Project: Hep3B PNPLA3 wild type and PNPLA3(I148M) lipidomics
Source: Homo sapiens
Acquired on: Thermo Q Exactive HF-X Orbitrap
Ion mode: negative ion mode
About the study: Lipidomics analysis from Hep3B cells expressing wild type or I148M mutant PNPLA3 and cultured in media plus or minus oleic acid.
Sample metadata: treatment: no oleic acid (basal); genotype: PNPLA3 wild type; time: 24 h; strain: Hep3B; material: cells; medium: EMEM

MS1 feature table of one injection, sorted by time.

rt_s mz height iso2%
911 499.4355 1.5e5 -
911 264.9343 1.5e5 -
911 368.9615 1.1e5 -
911 1288.7363 1.1e5 38
911 785.5904 9.7e4 -
911 514.8928 9.6e4 -
911 288.9364 7.2e4 -
911 1142.7327 7.0e4 59
911 204.9700 7.0e4 -
911 682.5298 6.8e4 -
911 440.8887 5.5e4 -
911 285.2071 4.8e4 -
911 332.9218 4.8e4 -
911 220.1465 4.7e4 -
911 400.9091 4.5e4 -
911 1236.7210 4.2e4 -
912 446.9058 1.4e5 -
912 1260.0579 7.3e4 67
912 248.8855 7.0e4 -
912 372.9013 5.3e4 -
912 588.8977 4.8e4 -
913 709.5436 1.4e5 -
913 520.9099 1.3e5 -
913 583.5307 7.5e4 -
913 727.5991 5.2e4 -
914 846.6691 1.9e5 22
914 689.5363 1.9e5 -
914 1289.8435 8.8e4 -
914 754.5770 4.4e4 -
914 274.9767 4.3e4 -
915 814.6423 3.6e5 16
915 329.0326 2.1e5 -
915 906.6339 9.0e4 -
915 865.5780 4.2e4 -
916 1016.7257 3.2e5 24
916 1084.7129 5.2e4 -
916 702.5458 4.4e4 -
917 758.5708 3.9e5 14
917 873.6384 6.7e4 -
918 596.5626 1.4e5 -
918 826.5605 7.5e4 -
918 1208.7896 5.7e4 -
918 970.7206 5.1e4 -
918 890.5890 5.0e4 -
919 1068.6869 1.6e5 26
919 700.6101 6.8e4 -
920 728.5608 3.4e5 10
920 824.6629 2.2e5 17
920 664.5501 1.1e5 -
920 768.5970 9.5e4 -
920 934.6556 5.6e4 -
920 861.6390 4.6e4 -
921 938.6555 2.3e5 17
921 1032.7209 1.4e5 32
921 1187.7508 1.2e5 32
922 694.5602 5.9e4 -
922 844.5968 4.9e4 -
922 626.5736 4.5e4 -
923 820.5872 2.3e5 -
923 869.6772 1.8e5 -
923 762.6012 1.7e5 -
923 802.5608 8.0e4 -
923 757.6221 7.4e4 -
924 872.6383 1.2e5 -
925 1534.8957 4.8e4 -
925 875.6864 6.9e4 -
925 758.6276 4.2e4 -
926 847.6259 1.9e5 -
926 953.6198 5.2e4 -
927 885.6347 1.7e5 13
927 860.5908 7.1e4 -
927 914.6095 5.2e4 -
928 846.5639 1.3e5 -
928 820.6066 1.2e5 -
928 854.6720 7.2e4 -
928 910.6544 7.1e4 -
928 1132.7743 5.9e4 47
928 820.6544 5.2e4 -
928 1279.8251 4.7e4 -
928 1314.7515 4.0e4 -
929 846.6234 3.8e5 -
929 271.0159 2.2e5 -
929 1246.7657 1.2e5 39
929 1058.6965 9.8e4 -
929 944.7045 9.0e4 -
929 742.6323 6.1e4 -
929 224.8799 5.9e4 -
929 232.9307 4.8e4 -
929 914.5508 4.2e4 -
930 808.5869 3.1e5 -
930 840.6575 2.7e5 20
930 681.5794 1.5e5 -
930 868.6049 1.1e5 -
930 908.6425 1.1e5 -
930 618.5827 1.1e5 -
930 214.4303 6.6e4 -
930 825.6346 4.6e4 -
930 839.6186 4.1e4 -
931 1369.8565 3.3e5 40
931 678.6038 2.3e5 14
931 1331.8168 2.3e5 26
931 212.9104 1.6e5 -
931 654.5598 1.5e5 -
931 1464.3352 7.7e4 102
931 1397.3450 7.4e4 60
931 218.8775 4.5e4 -
931 1323.8528 4.3e4 -
932 690.5658 2.3e5 -
932 848.6265 8.6e4 -
932 1437.8447 6.5e4 -
932 1399.8043 6.4e4 -
932 1463.3314 4.9e4 -
932 1183.7774 4.6e4 -
932 348.9541 4.1e4 -
933 622.5781 3.2e5 7
933 919.6279 5.9e4 -
935 655.5634 2.4e5 11
935 592.5671 2.2e5 -
935 822.6029 1.0e5 -
935 730.5762 1.0e5 -
935 1401.8819 4.7e4 -
936 628.5442 3.3e5 30
936 752.5505 8.4e4 -
936 783.6417 7.7e4 -
936 430.0690 5.1e4 -
936 275.0763 4.4e4 -
936 241.9960 8.6e4 -
936 359.0708 4.6e4 -
937 300.0964 1.2e5 -
937 238.9319 4.5e4 -
939 872.6184 2.3e5 25
939 911.6484 2.1e5 -
939 1154.7783 1.8e5 -
939 1192.7939 1.2e5 28
939 893.6477 1.1e5 -
939 979.6352 6.7e4 -
939 703.5905 6.6e4 -
939 314.1122 4.3e4 -
939 650.5172 4.1e4 -
940 1052.6925 4.1e5 24
940 866.6289 9.3e4 -
940 945.6443 7.9e4 -
940 1164.7544 7.4e4 -
940 699.4959 4.6e4 -
941 769.6232 3.1e5 -
941 673.4816 1.5e5 -
941 715.6275 1.3e5 -
941 810.6012 1.3e5 -
941 611.5621 5.8e4 -
942 764.6031 2.7e5 -
942 696.6147 1.7e5 -
942 214.4325 1.4e5 -
942 776.6405 1.1e5 -
942 828.6587 7.6e4 -
942 754.5769 7.4e4 -
942 215.0921 4.5e4 -
942 295.2275 4.3e4 -
943 652.5891 2.9e5 -
943 720.5767 2.3e5 -
943 890.6944 1.2e5 -
943 990.6453 1.2e5 -
943 871.6637 1.0e5 -
943 1667.3469 9.1e4 -
943 312.1720 5.2e4 -
943 302.8326 5.1e4 -
943 880.6071 4.2e4 -
944 808.6667 4.0e5 21
944 592.5669 1.9e5 -
944 761.6392 1.9e5 -
944 816.6126 1.2e5 -
944 1163.7498 1.1e5 -
944 1076.8864 8.3e4 -
944 294.1793 7.1e4 -
944 582.5301 6.6e4 -
944 944.7167 6.2e4 -
944 482.3357 5.9e4 -
944 629.5470 4.5e4 -
945 677.5448 2.0e5 -
945 792.6137 1.7e5 -
945 780.5918 8.9e4 -
945 622.5779 7.6e4 -
945 984.6298 7.0e4 -
945 973.6572 5.9e4 -
945 1192.5976 5.6e4 -
946 777.6349 2.6e5 -
946 847.6474 2.3e5 52
946 1055.6201 2.1e5 -
946 796.5864 1.5e5 -
946 858.1562 9.3e4 -
946 1007.8981 9.1e4 -
946 483.4419 7.1e4 -
946 242.1758 6.9e4 -
946 926.6134 6.0e4 -
946 749.6028 4.9e4 -
946 824.5465 4.3e4 -
946 1095.8540 3.0e5 32
946 709.6465 2.7e5 20
946 693.6512 2.7e5 -
946 747.6161 2.6e5 -
946 769.5716 1.9e5 -
946 649.5135 1.3e5 -
946 857.2186 1.2e5 -
946 909.6895 1.2e5 -
946 1051.8261 1.1e5 -
946 214.4187 8.9e4 -
946 207.0882 6.3e4 -
946 842.6316 5.5e4 -
946 866.0568 4.6e4 -
946 214.6749 4.5e4 -
946 277.1444 4.5e4 -
946 297.2434 4.2e4 -
947 1061.6373 2.9e5 25
947 971.6562 1.5e5 -
947 1129.6241 1.4e5 -
947 214.4297 1.3e5 -
947 875.6709 1.1e5 -
947 1738.3373 1.0e5 75
947 943.7112 1.0e5 -
947 702.5873 8.6e4 -
947 1009.6243 7.9e4 -
947 1197.6114 7.7e4 -
947 859.1392 7.7e4 -
947 674.4848 7.4e4 -
947 538.5284 7.3e4 -
947 462.3224 6.7e4 -
947 1002.6004 6.6e4 -
947 1107.6304 4.5e4 -
947 1875.3141 4.1e4 -
948 1670.3522 3.0e5 59
948 857.5772 2.1e5 -
948 941.6375 1.6e5 -
948 1123.6079 1.5e5 -
948 731.6215 1.4e5 -
948 743.5962 1.2e5 -
948 983.8404 8.7e4 -
948 795.5887 7.8e4 -
948 727.5993 7.1e4 -
948 1806.3278 5.8e4 -
948 829.5906 5.4e4 -
949 988.6363 2.2e5 -
949 473.2824 1.6e5 -
949 811.5817 1.5e5 -
949 915.6288 8.9e4 -
949 983.6143 5.9e4 -
949 826.5612 5.4e4 -
949 214.6697 5.1e4 -
950 840.5732 2.3e5 29
950 908.5621 7.0e4 -
950 1191.5940 6.9e4 -
950 867.5917 5.5e4 -
950 315.2538 5.2e4 -
950 629.4430 4.8e4 -
951 870.6670 2.0e5 -
951 874.6674 1.3e5 -
951 1130.6289 8.9e4 -
951 943.6454 6.3e4 -
951 239.1287 6.0e4 -
951 1121.7768 4.7e4 -
951 229.1442 4.5e4 -
951 1130.7526 4.2e4 -
952 1399.8674 1.7e5 47
952 972.6572 1.0e5 -
952 850.4050 8.8e4 -
952 865.0396 8.4e4 -
952 229.1078 4.3e4 -
953 654.5599 3.7e5 33
953 746.5709 3.3e5 17
953 691.5680 2.0e5 -
953 1409.8876 1.2e5 67
953 367.2642 1.2e5 -
953 297.1620 6.1e4 -
953 814.5627 4.1e4 -
954 681.5789 2.8e5 -
954 738.5866 1.7e5 -
954 481.3322 1.5e5 -
954 1234.7649 1.4e5 -
954 670.5991 1.1e5 -
954 1353.8595 9.1e4 -
954 779.5666 8.6e4 -
954 757.6475 5.3e4 -
954 329.2332 4.6e4 -
955 964.6312 1.4e5 -
955 1641.3339 7.4e4 -
955 678.6042 6.9e4 -
955 313.2383 5.2e4 -
955 900.5962 4.9e4 -
955 818.6279 3.0e5 40
955 1198.8046 1.5e5 -
955 845.6479 1.2e5 -
955 221.1544 7.7e4 -
955 834.5296 4.5e4 -
956 1222.8034 1.7e5 30
956 1189.7656 1.2e5 -
956 888.6617 1.0e5 -
956 1075.8844 7.3e4 -
956 841.6273 5.2e4 -
956 319.1157 4.0e4 -
957 826.6334 4.5e4 -
957 356.1438 4.4e4 -
958 868.6450 1.8e5 -
958 657.4742 1.0e5 -
958 1644.3353 9.7e4 -
958 916.6035 8.7e4 -
958 870.6211 6.2e4 -
958 803.5645 5.4e4 -
958 857.2090 4.5e4 -
959 771.5775 5.2e4 -
959 760.5133 5.0e4 -
959 872.5654 4.8e4 -
959 1008.9002 4.5e4 -
959 816.5729 4.0e4 -
960 884.6928 1.6e5 -
960 647.4659 1.2e5 -
960 946.6423 5.5e4 -
960 1713.3232 4.9e4 -
961 831.7530 1.2e5 -
961 874.6315 1.0e5 -
961 962.6202 9.7e4 -
961 831.2152 6.0e4 -
961 863.6467 5.3e4 -
961 917.6964 5.1e4 -
961 832.0872 4.7e4 -
961 207.9149 4.1e4 -
962 1645.3393 8.7e4 -
962 822.6355 6.4e4 -
962 929.6294 5.9e4 -
962 823.6313 5.7e4 -
962 1013.6275 5.6e4 -
962 824.7155 5.3e4 -
962 838.6918 5.0e4 -
962 829.5895 4.8e4 -
963 1035.6224 1.8e5 -
963 708.5767 1.3e5 -
963 918.6226 1.3e5 -
963 945.6395 9.0e4 -
963 1618.3184 8.9e4 51
963 215.1285 4.6e4 -
963 783.6145 4.5e4 -
964 640.5886 1.6e5 -
964 800.6103 1.4e5 -
964 1029.6059 1.3e5 -
964 894.6600 1.0e5 -
964 1103.6096 8.4e4 -
964 1055.7319 5.8e4 -
964 957.6058 4.9e4 -
964 275.0763 4.8e4 -
964 1165.5802 4.5e4 -
964 918.7006 4.1e4 -
964 778.6170 2.6e5 -
964 961.6184 2.1e5 -
964 710.6280 1.8e5 -
964 821.6308 1.2e5 -
964 866.5893 7.5e4 -
964 889.6175 7.2e4 -
964 1278.8485 5.1e4 -
964 699.4958 5.0e4 -
964 1233.5662 4.6e4 -
964 954.6420 4.3e4 -
965 883.6913 2.4e5 -
965 862.6447 1.7e5 -
965 1097.5917 6.0e4 -
965 1171.5975 5.6e4 -
965 581.1375 4.9e4 -
965 984.6204 4.3e4 -
966 831.7328 9.2e4 -
966 916.6315 6.9e4 -
966 919.6271 6.3e4 -
966 455.4106 6.0e4 -
966 828.5783 4.9e4 -
966 803.5638 4.3e4 -
967 936.6712 1.6e5 -
967 1277.8456 7.3e4 -
967 848.6511 5.6e4 -
967 786.6018 5.0e4 -
967 686.5089 4.6e4 -
967 1473.3641 4.3e4 -
968 668.5758 2.1e5 28
968 928.6260 9.3e4 -
968 595.3250 5.1e4 -
968 1469.3637 4.6e4 -
968 675.4945 4.4e4 -
968 1519.8467 4.3e4 -
969 1451.8596 3.0e5 40
969 632.5983 1.6e5 -
969 695.5952 1.6e5 -
969 407.1686 9.2e4 -
969 1538.3530 8.0e4 -
969 1470.3650 7.3e4 -
969 1373.8412 5.0e4 -
969 723.6252 4.3e4 -
970 1004.7249 1.7e5 24
970 792.5848 1.5e5 -
970 645.4479 5.5e4 -
970 769.6236 5.1e4 -
970 1026.5649 5.1e4 -
970 743.6329 4.2e4 -
970 811.5372 4.1e4 -
971 890.5886 3.0e5 22
971 776.6026 2.9e5 -
971 708.6151 1.7e5 -
